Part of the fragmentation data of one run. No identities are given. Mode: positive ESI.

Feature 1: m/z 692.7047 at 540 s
mz:
59.0636 264.1762 369.3517 404.2196 577.5227 601.5142 657.5588 657.5925 674.6802 692.7054
relative abundance:
9 18 25 12 9 20 9 12 17 100

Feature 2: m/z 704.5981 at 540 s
mz:
161.1399 233.2239 369.3523 669.5758
relative abundance:
5 5 100 20

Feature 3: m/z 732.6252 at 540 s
mz:
88.1149 369.3528 371.3521 373.2928 549.4784 646.6307 646.6621 674.6422 715.5851 732.6235
relative abundance:
6 13 6 8 6 6 8 6 16 100

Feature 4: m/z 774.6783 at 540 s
mz:
88.1086 88.1146 184.0721 295.0896 369.3579 659.5901 689.5778 692.5665 715.4448 756.5569
relative abundance:
8 48 65 37 16 7 21 28 58 100

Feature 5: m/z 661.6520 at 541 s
mz:
346.3373 360.3582 626.6175 661.6481
relative abundance:
8 11 100 15

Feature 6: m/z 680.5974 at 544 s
mz:
205.1957 367.3332 369.3523 439.2033 495.2747 551.3347 607.3890 645.5633 663.4554 680.6030
relative abundance:
5 14 100 7 11 11 5 50 40 10

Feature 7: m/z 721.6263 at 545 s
mz:
59.0642 365.3178 369.3426 451.2033 451.2211 451.2373 686.5804 686.6137 721.6234
relative abundance:
11 3 2 1 6 6 5 2 100

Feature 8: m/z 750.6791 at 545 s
mz:
88.1134 365.3202 369.3569 470.3680 505.4251 609.5399 709.3827 709.4038 733.7067 750.6683
relative abundance:
40 4 17 6 3 4 6 6 4 100

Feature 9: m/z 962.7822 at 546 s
mz:
285.2199 599.5135 601.5184 621.4995 625.5157 627.5240 645.4813 647.5028 909.7352 927.7427
relative abundance:
5 7 60 4 20 5 11 7 6 100

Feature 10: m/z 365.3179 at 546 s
mz:
84.0771 143.0885 157.1002 243.0263 244.9122
relative abundance:
29 19 40 75 100

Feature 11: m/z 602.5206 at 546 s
mz:
88.1133 191.0687 236.2295 602.5188
relative abundance:
19 4 4 100

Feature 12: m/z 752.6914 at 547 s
mz:
59.0654 88.1123 369.3484 523.4719 752.6862
relative abundance:
2 26 2 2 100

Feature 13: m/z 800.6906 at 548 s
mz:
88.1128 184.0748 391.2914 392.2916 699.4626 715.5782 715.5950 764.5654 782.7123 800.6913
relative abundance:
28 2 5 4 3 14 8 10 13 100

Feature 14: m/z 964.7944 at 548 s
mz:
601.5192 602.5233 603.5331 625.5111 627.5331 647.5130 649.5248 929.7543 964.7881
relative abundance:
15 5 3 3 5 9 10 86 100

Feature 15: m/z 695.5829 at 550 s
mz:
327.2415 369.3534 579.5347 580.5416
relative abundance:
7 25 5 100

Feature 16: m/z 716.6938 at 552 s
mz:
59.0630 369.3414 716.6955
relative abundance:
20 1 100

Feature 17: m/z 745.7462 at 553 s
mz:
88.0790 88.1134 685.6167 687.5519 687.5766 710.6264 745.7484
relative abundance:
4 54 2 2 6 3 100

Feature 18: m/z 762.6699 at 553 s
mz:
463.3788 465.3939 491.4106 519.4415 545.4580 573.4895 601.5194 680.6221 745.6386 762.6601
relative abundance:
7 30 18 11 14 17 9 28 4 100

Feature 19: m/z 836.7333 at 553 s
mz:
537.4495 549.4836 551.5065 563.4663 565.4821 577.5230 591.4983 819.6595 819.7061 836.7237
relative abundance:
14 8 8 22 5 5 7 3 7 100

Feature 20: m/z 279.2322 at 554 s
mz:
98.9763 121.0283 149.0236 158.9970 159.0327 201.0470 205.0883 219.0538 219.0915 279.2347
relative abundance:
85 6 100 37 58 39 9 13 12 23

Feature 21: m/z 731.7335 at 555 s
mz:
74.0973 74.1042 184.0738 369.3451 671.5930 713.7054
relative abundance:
43 8 26 7 100 6

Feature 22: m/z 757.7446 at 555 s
mz:
100.1126 337.2411 338.2451 369.3604 370.3524 688.5656 697.5895 699.4929 739.5947 757.7412
relative abundance:
20 16 21 5 3 4 60 4 3 100

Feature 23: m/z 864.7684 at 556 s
mz:
551.5049 565.4759 573.4909 577.5248 590.4873 591.4943 811.7169 829.7255 847.7366 864.7598
relative abundance:
31 12 34 10 7 18 11 62 7 100

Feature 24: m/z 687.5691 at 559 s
mz:
161.1340 301.2155 319.2269 369.3533 687.5674
relative abundance:
2 4 15 39 100

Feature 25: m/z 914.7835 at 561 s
mz:
285.2219 577.5201 597.4869 601.5208 615.4984 617.5151 623.5064 879.7433 897.7536 914.7762
relative abundance:
6 43 6 12 20 13 8 69 14 100

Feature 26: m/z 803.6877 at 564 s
mz:
59.0627 413.2673 505.5018 600.5070 717.6031 718.6041 743.4603 743.6201 785.7561 803.6799
relative abundance:
3 15 2 4 3 18 9 3 7 100

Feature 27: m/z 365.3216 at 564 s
mz:
88.1149 195.1139 222.1176 225.1569 244.9088 365.3208
relative abundance:
6 9 13 13 10 100

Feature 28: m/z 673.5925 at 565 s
mz:
119.0885 147.1231 161.1245 175.1480 243.2113 287.2747 305.2468 367.3356 369.3498 673.5941
relative abundance:
4 5 5 4 5 4 20 4 100 83

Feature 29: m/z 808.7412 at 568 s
mz:
88.1133 521.4572 523.4770 549.4926 577.5184 791.6608 808.7345
relative abundance:
23 2 2 8 40 3 100

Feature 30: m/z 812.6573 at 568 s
mz:
149.1285 184.0720 197.0797 551.5084 573.4858 589.5076 589.5278 744.6213 795.6118 795.6679
relative abundance:
12 43 100 28 34 29 39 22 91 17

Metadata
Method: positive ion mode
Run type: pooled QC
Title: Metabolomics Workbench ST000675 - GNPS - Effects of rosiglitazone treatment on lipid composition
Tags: Metabolomics Workbench, ST000675, MS analysis
